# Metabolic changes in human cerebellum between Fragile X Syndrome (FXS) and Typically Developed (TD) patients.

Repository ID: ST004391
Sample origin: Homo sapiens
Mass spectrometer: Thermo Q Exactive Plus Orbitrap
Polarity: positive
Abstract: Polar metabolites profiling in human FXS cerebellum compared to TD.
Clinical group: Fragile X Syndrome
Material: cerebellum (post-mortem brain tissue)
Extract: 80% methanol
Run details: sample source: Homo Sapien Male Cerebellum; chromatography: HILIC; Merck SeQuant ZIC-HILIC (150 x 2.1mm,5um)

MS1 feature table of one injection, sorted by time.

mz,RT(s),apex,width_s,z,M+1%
147.065,452,2.0e4,20,-,-
239.128,452,2.0e4,10,-,-
684.202,452,1.9e4,28,-,-
169.097,452,1.8e4,19,-,-
139.087,452,1.7e4,15,-,-
201.160,452,1.6e4,9,-,-
212.086,454,9.9e4,76,-,-
175.955,454,5.7e4,15,-,-
91.123,454,4.3e4,6,-,-
218.978,454,3.0e4,13,-,-
219.976,454,2.7e4,12,-,-
280.032,454,2.6e4,18,-,-
230.175,454,2.5e4,16,-,-
156.158,454,2.4e4,51,-,-
145.170,454,2.4e4,31,-,-
184.133,454,2.0e4,18,-,-
155.107,454,1.9e4,20,-,-
128.082,454,1.5e4,7,-,-
212.087,455,1.1e5,22,-,-
163.071,455,3.7e4,22,-,-
292.036,455,3.2e4,12,-,-
82.945,455,2.9e4,9,-,-
89.073,455,2.6e4,82,-,-
270.119,455,2.5e4,12,-,-
147.076,455,2.5e4,16,-,-
274.982,455,2.2e4,7,-,-
233.063,457,8.0e4,19,-,-
392.287,457,2.7e4,79,-,-
96.064,457,2.5e4,53,-,-
533.387,457,2.1e4,34,-,-
418.380,457,2.1e4,20,-,-
127.073,457,1.8e4,26,-,-
759.221,457,1.7e4,10,-,-
234.108,458,3.8e4,23,-,-
248.113,458,2.8e4,7,-,-
193.122,458,2.6e4,98,-,-
82.014,458,2.5e4,31,-,-
126.128,458,2.2e4,57,-,-
84.064,458,2.1e4,28,-,-
212.128,458,2.0e4,31,-,-
